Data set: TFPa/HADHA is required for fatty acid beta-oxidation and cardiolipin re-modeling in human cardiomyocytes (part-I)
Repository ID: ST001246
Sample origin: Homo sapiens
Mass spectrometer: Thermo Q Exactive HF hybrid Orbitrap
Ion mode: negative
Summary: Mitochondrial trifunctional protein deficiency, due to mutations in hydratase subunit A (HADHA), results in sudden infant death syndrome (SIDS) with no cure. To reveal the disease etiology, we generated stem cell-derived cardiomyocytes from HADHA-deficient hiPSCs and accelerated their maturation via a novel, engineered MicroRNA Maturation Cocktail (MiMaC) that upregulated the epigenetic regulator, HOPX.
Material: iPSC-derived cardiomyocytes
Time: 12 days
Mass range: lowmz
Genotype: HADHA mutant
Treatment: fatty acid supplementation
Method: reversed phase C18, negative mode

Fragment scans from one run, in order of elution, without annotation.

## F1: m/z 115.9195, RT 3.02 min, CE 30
89.013[31],99.925[24],115.919[100]

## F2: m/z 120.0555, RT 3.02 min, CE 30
74.704[4],120.056[100]

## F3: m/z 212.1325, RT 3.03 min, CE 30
92.049[31],136.042[20],141.000[30],146.096[45],148.112[100],156.012[19]

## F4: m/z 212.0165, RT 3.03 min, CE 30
92.049[29],134.027[5],136.043[24],141.000[30],146.096[43],148.112[100],156.012[23]

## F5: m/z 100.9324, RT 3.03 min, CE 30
76.055[1],100.932[100]

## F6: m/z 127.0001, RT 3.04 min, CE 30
70.828[90],75.388[74],116.802[100]

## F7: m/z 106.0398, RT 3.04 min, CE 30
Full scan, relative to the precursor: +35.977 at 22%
75.671[3],103.297[3],103.686[4],106.040[100]

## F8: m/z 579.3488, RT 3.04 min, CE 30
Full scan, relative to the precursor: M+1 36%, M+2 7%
93.033[4],149.096[14],220.761[1],235.974[1],255.139[28],263.913[1],311.202[28],363.200[1],417.244[2],579.349[100]

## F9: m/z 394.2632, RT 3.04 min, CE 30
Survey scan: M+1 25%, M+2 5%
74.972[58],118.845[54],179.226[72],207.055[73],219.210[100],228.277[55]

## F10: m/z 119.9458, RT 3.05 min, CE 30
120.019[7],120.056[100]

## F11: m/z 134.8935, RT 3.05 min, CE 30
75.795[2],100.182[1],134.894[100]

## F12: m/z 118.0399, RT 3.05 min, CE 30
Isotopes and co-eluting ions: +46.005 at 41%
91.029[42],100.925[59],118.040[100]

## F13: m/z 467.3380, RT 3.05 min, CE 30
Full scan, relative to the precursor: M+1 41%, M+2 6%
85.314[92],101.499[93],116.848[94],164.364[89],193.891[100]

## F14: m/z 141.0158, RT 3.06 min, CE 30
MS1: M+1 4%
72.913[100],73.195[93]

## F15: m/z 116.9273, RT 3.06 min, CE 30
90.009[1],99.925[23],116.927[100]

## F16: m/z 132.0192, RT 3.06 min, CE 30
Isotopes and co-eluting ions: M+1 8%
77.013[100],78.911[47],84.040[40],91.029[92],132.019[55]

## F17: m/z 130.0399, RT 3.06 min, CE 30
84.695[11],89.013[43],103.403[12],123.481[10],130.040[100]

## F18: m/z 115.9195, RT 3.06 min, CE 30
89.013[30],99.925[12],115.920[100]

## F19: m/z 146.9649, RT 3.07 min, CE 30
72.534[100]

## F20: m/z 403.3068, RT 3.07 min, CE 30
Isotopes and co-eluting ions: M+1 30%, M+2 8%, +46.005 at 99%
80.046[10],108.998[15],116.971[22],331.266[16],403.310[100]

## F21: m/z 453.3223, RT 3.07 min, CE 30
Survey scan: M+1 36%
72.843[58],80.793[53],108.743[71],137.966[64],205.575[57],220.750[100]

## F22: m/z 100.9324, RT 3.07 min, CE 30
99.925[58],100.932[100]

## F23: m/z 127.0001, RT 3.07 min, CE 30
85.735[100],98.275[88],109.381[88],109.688[93],120.532[94]

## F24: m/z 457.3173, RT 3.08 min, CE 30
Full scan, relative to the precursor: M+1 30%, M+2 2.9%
116.142[85],160.944[100],213.029[91],242.180[81]

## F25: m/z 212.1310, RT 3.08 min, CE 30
92.049[28],134.027[6],136.043[21],141.000[30],146.096[44],148.112[100],156.011[20]

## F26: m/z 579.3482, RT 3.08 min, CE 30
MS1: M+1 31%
72.883[2],93.034[2],149.096[11],220.248[2],255.139[28],266.820[2],275.244[2],295.178[2],311.202[28],579.349[100]

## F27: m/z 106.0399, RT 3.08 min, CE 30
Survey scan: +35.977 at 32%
106.040[100]

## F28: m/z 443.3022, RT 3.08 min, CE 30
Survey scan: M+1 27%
79.043[89],150.080[100],302.307[90],331.351[96],347.752[95]

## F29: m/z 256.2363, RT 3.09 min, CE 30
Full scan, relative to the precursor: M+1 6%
184.042[10],198.892[1],220.721[1],256.236[100]

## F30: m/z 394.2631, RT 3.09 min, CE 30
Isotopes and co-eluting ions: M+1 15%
117.083[9],213.630[100]

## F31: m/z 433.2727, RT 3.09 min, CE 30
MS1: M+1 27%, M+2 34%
71.985[11],127.000[36],146.012[13],149.837[11],274.106[12],283.264[100],351.251[50],365.269[21]

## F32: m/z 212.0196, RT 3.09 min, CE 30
92.049[27],136.043[23],141.000[26],146.096[48],148.112[100],156.012[23]

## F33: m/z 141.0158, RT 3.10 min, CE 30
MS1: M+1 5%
73.477[48],76.614[50],78.127[39],83.003[38],141.019[100]

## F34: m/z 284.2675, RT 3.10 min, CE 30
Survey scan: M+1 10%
71.065[1],71.070[1],284.268[100]

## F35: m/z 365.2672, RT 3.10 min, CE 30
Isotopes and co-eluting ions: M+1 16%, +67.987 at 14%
123.998[5],283.264[100],283.340[1],323.256[1],365.267[22]

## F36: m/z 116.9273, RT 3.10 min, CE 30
90.008[1],99.925[24],116.927[100]

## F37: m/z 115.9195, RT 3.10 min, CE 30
78.049[3],89.013[23],99.925[22],103.134[3],115.920[100]

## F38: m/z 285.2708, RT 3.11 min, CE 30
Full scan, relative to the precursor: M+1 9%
71.316[1],285.271[100]

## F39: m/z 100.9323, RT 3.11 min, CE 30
83.930[1],100.932[100]

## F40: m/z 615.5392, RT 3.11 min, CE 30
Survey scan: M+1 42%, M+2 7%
212.788[1],283.264[100],283.339[1]

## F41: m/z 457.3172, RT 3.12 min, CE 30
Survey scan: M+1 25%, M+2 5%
83.773[16],86.779[14],127.427[18],133.216[17],157.990[17],215.663[100]

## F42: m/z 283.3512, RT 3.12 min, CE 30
283.205[1],283.264[100],283.323[1],283.340[1]

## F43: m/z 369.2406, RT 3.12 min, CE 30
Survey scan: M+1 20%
78.864[16],100.651[13],106.834[14],135.484[15],212.698[75],212.724[100],258.078[12],311.170[17]

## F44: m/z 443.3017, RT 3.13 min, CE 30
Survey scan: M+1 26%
74.085[15],86.881[19],103.422[14],114.473[17],154.718[16],215.664[100],218.608[18]

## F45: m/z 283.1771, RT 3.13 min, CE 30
283.168[1],283.264[100],283.323[1],283.339[1]

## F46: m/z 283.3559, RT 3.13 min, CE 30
70.814[100]

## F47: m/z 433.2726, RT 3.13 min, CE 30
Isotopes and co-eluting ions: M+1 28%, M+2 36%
127.000[35],130.958[6],195.167[5],217.999[19],283.265[100],351.253[58],365.266[12]

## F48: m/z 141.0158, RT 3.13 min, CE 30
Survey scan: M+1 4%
99.925[53],115.920[49],141.020[100]

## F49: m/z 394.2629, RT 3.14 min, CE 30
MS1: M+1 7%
71.998[94],150.855[93],304.235[100]

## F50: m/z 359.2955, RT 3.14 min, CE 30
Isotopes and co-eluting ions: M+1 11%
116.069[1],236.012[1],299.130[1],331.266[4],359.296[100]

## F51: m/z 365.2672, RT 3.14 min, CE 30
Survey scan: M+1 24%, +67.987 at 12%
70.814[1],283.264[100],365.267[25]

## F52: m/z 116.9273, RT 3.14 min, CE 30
90.008[1],99.925[22],116.927[100]

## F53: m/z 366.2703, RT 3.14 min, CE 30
95.919[2],119.946[8],229.000[2],283.264[11],284.268[100],366.272[33]

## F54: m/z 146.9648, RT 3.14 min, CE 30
80.464[60],88.136[100],89.193[80]

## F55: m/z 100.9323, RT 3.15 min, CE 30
78.891[1],100.932[100]

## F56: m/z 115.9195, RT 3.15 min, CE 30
89.013[27],99.925[21],115.919[100]

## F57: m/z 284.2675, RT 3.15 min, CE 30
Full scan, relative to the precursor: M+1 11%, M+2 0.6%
71.065[1],71.070[1],214.825[1],284.268[100]

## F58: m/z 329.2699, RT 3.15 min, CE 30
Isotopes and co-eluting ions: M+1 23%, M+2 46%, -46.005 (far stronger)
101.114[6],141.016[43],188.939[10],204.970[36],215.973[8],246.899[28],246.982[56],247.018[8],283.264[100]

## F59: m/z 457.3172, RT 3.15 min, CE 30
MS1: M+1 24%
71.956[21],75.643[24],82.731[21],217.607[100],393.545[22],422.982[26]

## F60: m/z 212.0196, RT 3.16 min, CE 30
92.049[27],134.027[6],136.043[21],141.000[31],146.096[43],148.112[100],156.012[23]
